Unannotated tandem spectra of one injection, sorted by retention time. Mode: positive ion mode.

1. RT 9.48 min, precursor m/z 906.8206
S (20-100%): 430.913, 226.949, 566.889, 634.881, 294.938, 362.924, 498.911
M (5-20%): 453.535, 363.013, 336.926, 498.952, 797.464, 559.386, 795.459

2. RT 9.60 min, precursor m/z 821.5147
S (20-100%): 821.512, 381.290, 548.318, 226.948, 158.959, 316.286, 137.059, 200.953, 379.318, 362.927, 467.370
M (5-20%): 610.933, 789.507, 756.449

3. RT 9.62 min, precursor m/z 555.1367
S (20-100%): 224.136, 209.111, 216.921, 158.964
M (5-20%): 320.055, 226.948, 226.091, 200.952, 369.219, 169.114, 151.076, 242.148, 258.067, 257.138

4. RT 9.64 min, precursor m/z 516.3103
S (20-100%): 312.121, 158.961
M (5-20%): 199.996, 174.930, 330.143, 314.121, 128.957, 513.358, 227.102, 185.070, 354.283, 268.961, 106.946, 149.132

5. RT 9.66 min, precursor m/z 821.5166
S (20-100%): 821.520, 226.953, 200.945, 517.284
M (5-20%): 518.915, 399.360, 256.966, 242.925, 411.102, 485.246, 436.264, 137.077, 336.928, 660.536

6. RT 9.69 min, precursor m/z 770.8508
S (20-100%): 226.949, 362.923, 430.913
M (5-20%): 364.926, 294.935, 498.899, 524.894, 431.905, 148.936, 431.928, 570.458, 200.948, 474.912, 469.346

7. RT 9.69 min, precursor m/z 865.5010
S (20-100%): 797.514, 798.511, 226.950, 242.925, 460.917, 559.281, 466.526, 335.227
M (5-20%): 158.959, 799.509, 442.273, 309.082, 402.943, 566.870

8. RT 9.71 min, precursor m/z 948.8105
S (20-100%): 485.364, 226.951, 608.877, 540.901, 744.842, 430.916, 489.331, 814.575, 715.872, 791.201, 605.890
M (5-20%): 812.830, 364.977, 605.949

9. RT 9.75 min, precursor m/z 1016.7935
S (20-100%): 226.952, 472.907, 608.877, 430.912, 540.883
M (5-20%): 566.886, 609.905, 525.135, 610.874, 158.962, 242.921, 401.937, 403.946, 404.907

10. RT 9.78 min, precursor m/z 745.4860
S (20-100%): 745.492, 336.924, 200.951, 226.953, 404.913, 158.961, 362.936
M (5-20%): 741.551, 472.900, 742.527, 727.543, 265.963, 743.639, 339.049

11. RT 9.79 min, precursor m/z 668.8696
S (20-100%): 226.951, 158.962, 264.925, 498.899, 394.889, 566.903, 228.955, 352.908, 467.554, 200.972, 336.933
M (5-20%): 268.963, 278.190, 466.225

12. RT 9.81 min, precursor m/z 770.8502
S (20-100%): 226.951, 362.928, 430.915, 294.940
M (5-20%): 498.898, 227.958, 265.958, 566.914, 611.462, 90.979, 566.878, 158.962, 431.909, 325.212

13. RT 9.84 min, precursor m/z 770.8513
S (20-100%): 226.950, 362.928, 430.911, 294.936
M (5-20%): 158.962, 364.930, 227.952, 702.875, 363.927, 498.905, 540.903, 348.716, 566.899, 245.067

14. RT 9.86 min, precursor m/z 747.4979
S (20-100%): 747.505, 226.949, 200.949, 336.925, 404.917, 719.847, 174.933, 445.093
M (5-20%): 158.963, 201.957, 664.882, 388.377, 430.919, 472.905

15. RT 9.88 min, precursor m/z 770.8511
S (20-100%): 226.950, 362.928, 430.916, 294.939
M (5-20%): 498.895, 158.962, 227.956, 364.932, 363.928, 566.874, 613.493, 320.853, 345.889, 567.888

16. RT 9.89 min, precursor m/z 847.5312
S (20-100%): 226.953, 847.539, 404.906, 336.932, 300.085, 478.426, 401.946
M (5-20%): 566.903, 441.303, 578.873, 498.907, 564.238, 265.956, 718.836

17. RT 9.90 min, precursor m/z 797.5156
S (20-100%): 797.520, 226.951, 158.963, 272.920, 265.962
M (5-20%): 572.479, 385.186, 169.981, 391.920, 488.961, 639.423, 208.943, 430.919, 269.241

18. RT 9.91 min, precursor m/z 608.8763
S (20-100%): 336.927, 200.952, 404.914, 226.948, 265.966, 158.962
M (5-20%): 472.898, 109.102, 201.952, 275.164, 430.916, 337.925, 402.135, 472.952

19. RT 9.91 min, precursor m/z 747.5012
S (20-100%): 747.502, 336.927, 226.948, 200.951
M (5-20%): 404.915, 270.977, 469.279, 745.667, 519.308, 745.626, 430.912, 201.952, 341.207, 285.238

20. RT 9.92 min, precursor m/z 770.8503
S (20-100%): 226.951, 362.927, 430.919
M (5-20%): 294.940, 566.900, 158.964, 498.912, 432.917, 336.917, 583.903, 129.984, 311.310, 364.930, 258.896

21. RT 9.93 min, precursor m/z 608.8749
S (20-100%): 336.928, 200.951, 226.947, 265.961, 404.916
M (5-20%): 136.115, 563.298, 249.161, 318.888, 606.444, 470.373, 606.423, 540.914, 131.110

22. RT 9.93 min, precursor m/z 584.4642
S (20-100%): 584.470, 226.952, 200.951
M (5-20%): 242.928, 243.942, 224.136, 90.983, 181.086, 265.960, 230.929, 288.081, 327.086, 336.928, 347.223

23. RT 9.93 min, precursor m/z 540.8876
S (20-100%): 200.951, 158.963, 201.953, 226.953
M (5-20%): 175.951, 132.984, 385.916, 300.278, 301.283, 393.254, 155.962, 283.282, 268.941, 266.970

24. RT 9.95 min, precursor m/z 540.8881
S (20-100%): 200.951
M (5-20%): 158.974, 296.297, 203.079, 277.178, 198.973, 226.951, 242.930, 174.949, 410.326, 225.011, 195.213, 123.043, 147.996

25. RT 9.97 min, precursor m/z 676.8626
S (20-100%): 404.914, 336.923, 226.948, 472.904, 401.939, 540.893, 158.962, 537.918, 298.965, 200.946, 545.275, 675.306, 243.942, 337.923

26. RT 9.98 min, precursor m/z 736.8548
S (20-100%): 226.949, 430.918, 566.894, 362.929, 294.930, 534.289
M (5-20%): 242.932, 245.196, 420.887, 437.198, 514.900, 600.864, 668.435, 707.244

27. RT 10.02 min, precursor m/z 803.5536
S (20-100%): 605.392, 606.394, 226.950, 135.116, 583.408, 362.922, 430.916, 291.173, 378.907, 365.249, 429.277, 209.133, 443.302, 242.922

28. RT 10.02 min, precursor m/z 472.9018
S (20-100%): 200.949
M (5-20%): 336.929, 201.953, 265.965, 471.320, 471.382, 130.981, 227.945, 227.096, 129.985, 267.954, 432.320, 266.974, 235.171

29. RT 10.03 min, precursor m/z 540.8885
S (20-100%): 200.950, 129.990, 158.960, 314.303, 537.614
M (5-20%): 263.238, 407.261, 300.293, 226.979, 202.956, 226.945, 296.290, 264.262, 497.351

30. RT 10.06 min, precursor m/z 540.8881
S (20-100%): 200.950
M (5-20%): 226.950, 158.966, 505.254, 537.610, 310.931, 376.156, 198.943, 430.826, 151.054, 107.965, 227.106, 227.953, 284.286

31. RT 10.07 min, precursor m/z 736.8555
S (20-100%): 226.950, 362.924, 566.889, 430.911, 634.859
M (5-20%): 464.880, 472.878, 441.846, 667.512, 216.916, 294.929, 498.902, 692.841, 395.874

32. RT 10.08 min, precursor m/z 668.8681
S (20-100%): 226.948, 430.911, 362.925, 158.963, 634.880, 242.927
M (5-20%): 466.538, 594.378, 463.876, 200.950, 327.925, 363.948, 397.312, 179.009

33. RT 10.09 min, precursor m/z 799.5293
S (20-100%): 799.524, 226.950, 158.963
M (5-20%): 498.896, 362.935, 430.936, 364.264, 458.850, 203.063, 285.182, 430.984, 335.257, 525.267, 573.861

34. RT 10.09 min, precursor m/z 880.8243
S (20-100%): 226.947, 608.875, 540.880, 498.893, 158.960, 676.858, 747.505, 473.914, 566.884, 673.911, 401.935
M (5-20%): 362.925, 430.923, 876.561

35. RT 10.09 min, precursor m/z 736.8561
S (20-100%): 226.948, 362.922, 294.938, 702.846, 158.963, 394.880, 401.191, 447.917, 469.356, 498.894, 670.547, 734.581
M (5-20%): 365.130, 667.520

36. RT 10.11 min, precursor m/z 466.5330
S (20-100%): 466.535
M (5-20%): 129.988, 158.962, 226.951, 242.282, 244.270, 135.115, 107.969, 246.937, 405.216, 230.921, 464.428, 399.189, 357.328

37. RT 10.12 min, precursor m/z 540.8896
S (20-100%): 200.949, 226.956, 158.966, 538.605
M (5-20%): 284.289, 470.357, 471.307, 246.068, 270.983, 264.269, 539.342, 294.941, 318.207, 107.967

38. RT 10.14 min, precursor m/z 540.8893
S (20-100%): 200.952
M (5-20%): 253.138, 158.965, 243.936, 296.284, 135.003, 270.118, 140.063, 538.591, 226.954, 242.917, 268.934, 381.300, 227.953

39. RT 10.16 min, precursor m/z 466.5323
S (20-100%): 466.535, 158.965
M (5-20%): 226.944, 464.255, 107.966, 242.284, 270.318, 433.263, 197.972, 391.239, 150.020, 271.315, 420.300, 135.005

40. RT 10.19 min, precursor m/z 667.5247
S (20-100%): 226.950, 667.525, 362.926, 158.963, 227.954
M (5-20%): 203.182, 598.479, 621.449, 309.683, 599.473, 628.414, 311.286, 563.335, 163.031

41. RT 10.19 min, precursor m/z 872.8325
S (20-100%): 226.950, 362.919, 430.909, 480.547
M (5-20%): 736.823, 158.960, 838.803, 515.895, 703.879, 337.929, 394.245, 668.838, 462.888, 521.374

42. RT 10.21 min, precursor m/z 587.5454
S (20-100%): 587.548, 226.946
M (5-20%): 336.925, 585.466, 227.956, 250.874, 371.206, 275.228, 382.323, 158.962, 373.225, 197.971, 200.955, 320.223

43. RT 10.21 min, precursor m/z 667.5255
S (20-100%): 226.948, 667.524, 362.921, 599.498, 158.961
M (5-20%): 430.908, 599.464, 289.138, 367.896, 394.870, 150.124, 361.269, 328.892, 494.859

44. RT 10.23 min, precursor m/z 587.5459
S (20-100%): 587.549, 226.950
M (5-20%): 200.951, 150.132, 124.127, 394.883, 268.939, 132.984, 161.017, 451.245, 585.344, 243.938, 289.102, 202.954

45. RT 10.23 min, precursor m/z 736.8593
S (20-100%): 226.954, 430.916, 668.534, 667.526, 158.958, 566.892
M (5-20%): 362.927, 463.867, 332.132, 294.942, 498.901, 689.900, 467.156, 532.874

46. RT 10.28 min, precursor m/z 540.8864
S (20-100%): 200.949, 226.950, 314.304
M (5-20%): 336.930, 209.127, 135.113, 158.962, 537.805, 337.915, 283.288, 344.109, 129.986, 266.965, 499.410

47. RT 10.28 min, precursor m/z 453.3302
S (20-100%): 187.036, 188.037, 411.312
M (5-20%): 351.178, 385.295, 411.249, 129.986, 450.374, 162.935, 137.059, 140.952, 205.040, 329.175, 450.218

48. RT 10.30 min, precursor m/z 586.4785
S (20-100%): 586.483, 226.954
M (5-20%): 200.949, 583.417, 227.952, 266.969, 539.477, 268.959, 172.115, 182.150, 243.948, 441.256, 158.962, 371.185

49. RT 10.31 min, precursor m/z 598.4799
S (20-100%): 598.480, 226.950, 158.963, 200.954
M (5-20%): 218.933, 578.584, 596.612, 310.951, 580.491, 533.328, 562.380, 530.409, 552.334, 309.216

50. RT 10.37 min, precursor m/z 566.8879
S (20-100%): 226.951, 158.963
M (5-20%): 227.951, 294.937, 228.959, 298.927, 91.989
W (0-5%): 265.957, 282.304, 142.941, 182.169, 327.329, 159.106, 311.326

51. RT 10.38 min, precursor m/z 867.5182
S (20-100%): 800.528, 799.532, 226.950, 494.567, 496.568, 158.962, 822.523, 223.072, 495.575, 801.593
M (5-20%): 430.905, 362.903, 821.526, 583.275

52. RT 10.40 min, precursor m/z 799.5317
S (20-100%): 799.535, 226.950, 158.965
M (5-20%): 430.913, 624.845, 543.303, 447.899, 271.210, 294.925, 284.915, 605.400, 540.907, 277.158, 497.305

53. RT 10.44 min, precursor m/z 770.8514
S (20-100%): 226.952, 362.927, 430.915, 158.961, 294.944
M (5-20%): 498.910, 227.951, 768.605, 295.944, 363.924, 257.153, 311.261, 375.945, 566.896

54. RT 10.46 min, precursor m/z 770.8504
S (20-100%): 226.950, 362.927, 430.914
M (5-20%): 294.943, 158.962, 363.925, 431.925, 90.979, 586.222
W (0-5%): 307.138, 244.960, 432.923, 428.018, 430.848

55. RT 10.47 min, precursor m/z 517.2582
S (20-100%): 517.264, 158.968, 226.948
M (5-20%): 153.097, 244.947, 231.089, 175.036, 175.958, 291.191, 488.271, 200.950, 135.116, 265.949, 363.170

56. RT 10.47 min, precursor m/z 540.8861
S (20-100%): 200.950, 226.951, 129.987, 158.965
M (5-20%): 316.964, 265.962, 336.923, 143.954, 207.175, 107.968, 227.953, 268.947, 135.004, 80.990

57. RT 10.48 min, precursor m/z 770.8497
S (20-100%): 226.952, 362.927, 430.915
M (5-20%): 294.938, 158.963, 498.896, 566.889, 227.959, 295.941, 359.183, 553.894, 336.934, 573.310, 702.874

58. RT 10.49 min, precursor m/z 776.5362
S (20-100%): 776.535, 226.952, 336.925, 523.322, 265.964
M (5-20%): 243.945, 573.300, 467.303, 404.910, 494.566, 757.077, 514.876, 759.466, 600.492

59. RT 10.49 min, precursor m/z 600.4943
S (20-100%): 600.498, 226.949, 158.964, 243.941, 430.912, 200.949, 249.032, 362.925, 368.961, 598.413
M (5-20%): 90.977, 583.522, 257.926, 466.276

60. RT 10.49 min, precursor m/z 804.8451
S (20-100%): 226.952, 362.927, 801.543, 294.933, 158.964, 802.592, 430.914, 802.531, 566.894
M (5-20%): 396.884, 540.889, 469.926, 605.400, 489.247

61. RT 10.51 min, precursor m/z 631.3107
S (20-100%): 226.950, 631.311, 194.125, 225.089, 240.111
M (5-20%): 362.924, 285.111, 396.225, 193.113, 519.189, 284.101, 158.962, 337.215, 367.187

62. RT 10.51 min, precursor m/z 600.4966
S (20-100%): 226.949, 600.501, 158.961, 362.920, 200.954
M (5-20%): 328.117, 494.422, 227.960, 107.969, 294.941, 171.063, 381.717, 150.126, 175.958

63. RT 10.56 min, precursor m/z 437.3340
S (20-100%): 437.332
M (5-20%): 177.085, 210.081, 116.992, 315.109, 325.208, 174.944, 329.240, 361.245, 396.225, 320.125, 252.859, 371.150

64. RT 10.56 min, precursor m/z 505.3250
S (20-100%): 437.332, 438.333
M (5-20%): 468.305, 439.333, 438.404, 371.158, 463.121, 503.179, 253.119, 281.135, 437.232, 226.956, 175.034, 321.130

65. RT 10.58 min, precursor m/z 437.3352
S (20-100%): 437.335
M (5-20%): 209.080, 150.129, 289.142, 435.832, 107.963
W (0-5%): 172.045, 122.097, 296.179, 363.289, 378.168, 321.136, 184.893, 435.309

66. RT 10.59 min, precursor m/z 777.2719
S (20-100%): 437.336, 573.307, 226.947, 574.318, 438.339, 158.964, 505.325, 777.283, 159.963, 506.331, 775.533
M (5-20%): 315.200, 331.192, 709.339

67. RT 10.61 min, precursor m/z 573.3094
S (20-100%): 437.334, 438.342
M (5-20%): 216.921, 461.179, 150.126, 503.803, 265.146, 531.352, 571.316, 570.349, 301.213, 226.946, 439.347, 530.513

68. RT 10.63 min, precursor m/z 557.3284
S (20-100%): 209.114, 557.333, 226.950, 216.923, 158.964, 137.093, 445.211, 180.112, 293.208
M (5-20%): 200.950, 227.948, 555.433, 447.217, 325.264

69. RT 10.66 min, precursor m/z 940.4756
S (20-100%): 871.489, 226.950, 872.499, 430.905, 362.927, 158.963, 702.858
M (5-20%): 873.484, 566.895, 687.372, 537.920, 495.548, 679.257, 494.326

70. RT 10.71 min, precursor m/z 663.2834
S (20-100%): 226.950, 226.097, 195.140, 349.050, 461.186
M (5-20%): 315.077, 298.118, 200.949, 281.101, 533.157, 286.121, 340.162, 353.015, 425.343

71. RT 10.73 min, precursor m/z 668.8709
S (20-100%): 226.949, 498.900, 430.913, 158.962, 362.923
M (5-20%): 531.392, 463.050, 566.887, 294.939, 599.451, 311.933, 239.158, 265.957, 314.031

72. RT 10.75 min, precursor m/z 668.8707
S (20-100%): 226.951, 430.920, 362.929, 498.905
M (5-20%): 395.893, 294.939, 404.921, 394.876, 158.961, 185.114, 243.942, 566.891, 601.537, 431.916

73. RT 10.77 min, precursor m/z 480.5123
S (20-100%): 480.514
M (5-20%): 279.155, 213.172, 275.162, 136.005, 256.266, 190.049, 287.084, 477.405, 477.775, 443.024
W (0-5%): 226.958, 411.324, 478.297

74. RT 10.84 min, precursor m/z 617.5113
S (20-100%): 617.512, 615.514, 226.951, 614.513
M (5-20%): 265.260, 362.926, 313.276, 200.954, 335.254, 314.275, 310.926, 333.235, 136.111, 502.496

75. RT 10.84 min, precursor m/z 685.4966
S (20-100%): 617.511, 618.514, 226.950, 615.509, 224.142
M (5-20%): 265.961, 614.513, 683.558, 242.922, 362.950, 494.582, 683.427, 336.904, 158.965

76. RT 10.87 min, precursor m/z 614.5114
S (20-100%): 614.513
M (5-20%): 420.878, 226.953, 312.226, 199.954, 430.899, 247.238, 270.980, 568.437, 488.234, 243.934, 445.282, 612.564, 326.893

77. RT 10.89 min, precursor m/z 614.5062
S (20-100%): 614.509, 158.962, 218.929, 568.350, 226.951, 313.285, 265.958, 193.071, 352.932
M (5-20%): 502.491, 235.165, 319.103, 456.825, 612.476

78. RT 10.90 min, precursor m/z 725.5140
S (20-100%): 226.948, 725.513, 135.004, 158.961, 362.925, 430.923, 336.936, 200.946, 227.958, 469.287, 608.889, 457.233, 472.894, 401.935

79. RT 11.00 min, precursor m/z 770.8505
S (20-100%): 226.950, 362.922, 430.912
M (5-20%): 294.940, 363.925, 498.897, 158.961
W (0-5%): 414.344, 129.988, 227.958, 575.531, 292.961, 494.010, 295.946

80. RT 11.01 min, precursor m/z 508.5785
S (20-100%): 508.579
M (5-20%): 226.945, 270.315, 98.921, 216.913, 290.161, 439.352, 383.106, 158.960, 393.290
W (0-5%): 492.701, 421.219, 230.253, 256.268

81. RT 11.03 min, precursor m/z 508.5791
S (20-100%): 508.579
M (5-20%): 158.962, 439.343, 249.109, 243.937, 371.162, 270.316, 170.972, 226.950
W (0-5%): 269.092, 321.860, 174.937, 129.985, 333.216

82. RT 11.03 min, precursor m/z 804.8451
S (20-100%): 226.945, 430.912, 362.926, 702.877, 243.953
M (5-20%): 566.892, 498.900, 532.940, 601.336, 673.886, 431.927, 801.665, 463.865, 336.925

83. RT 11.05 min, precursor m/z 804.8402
S (20-100%): 226.950, 430.919, 294.937, 362.922, 393.307, 158.961, 498.901, 600.863, 741.619
M (5-20%): 566.882, 377.156, 634.877, 379.909, 394.303

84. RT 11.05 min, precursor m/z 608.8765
S (20-100%): 200.950, 226.949, 158.964
M (5-20%): 366.206, 340.909, 327.120, 243.923, 311.973, 198.970, 227.940, 249.138, 268.940, 362.922, 107.963

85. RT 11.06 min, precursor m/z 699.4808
S (20-100%): 226.949, 362.926
M (5-20%): 430.920, 294.938, 158.961, 699.490, 289.153
W (0-5%): 294.996, 432.951, 233.086, 441.281, 240.115, 362.274, 420.877

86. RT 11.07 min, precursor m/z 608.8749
S (20-100%): 200.950, 226.948, 265.964, 129.987, 405.923, 243.935, 336.928
M (5-20%): 197.969, 193.188, 474.420, 201.960, 270.976, 158.966, 209.024

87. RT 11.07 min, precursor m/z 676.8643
S (20-100%): 336.924, 362.930, 226.952, 265.960, 200.952, 540.894, 447.903, 430.917, 294.938, 472.891
M (5-20%): 674.444, 404.913, 401.938, 338.920

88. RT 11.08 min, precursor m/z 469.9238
S (20-100%): 129.989, 197.972, 200.952, 158.963, 265.959
M (5-20%): 254.155, 264.264, 226.941, 425.123, 151.075, 243.942, 296.163, 360.950, 338.957

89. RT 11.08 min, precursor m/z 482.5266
S (20-100%): 482.531, 464.509, 480.574
M (5-20%): 423.233, 254.285, 158.962, 149.129, 200.946, 90.977, 267.109, 229.039, 226.959, 258.268, 417.285

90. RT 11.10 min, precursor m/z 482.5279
S (20-100%): 482.530
M (5-20%): 130.006, 158.966, 480.546, 226.263, 255.294, 226.953, 443.234, 129.990, 230.244, 464.511, 230.058, 254.277, 478.967

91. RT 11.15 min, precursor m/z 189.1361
S (20-100%): 134.094, 149.119, 159.088
M (5-20%): 174.116, 121.085, 148.107, 145.102, 172.109, 173.113, 146.091, 157.074, 150.122, 135.101, 160.114

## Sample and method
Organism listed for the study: Scleractinia
Instrument: maXis
Preparation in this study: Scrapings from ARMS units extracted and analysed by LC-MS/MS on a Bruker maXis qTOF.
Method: maXis qTOF LC-MS
Setting: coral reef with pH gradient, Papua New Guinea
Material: ARMS unit scrapings
Project: Papua New Guinea pH gradient ARMS
Tags: marine, coral, ARMS
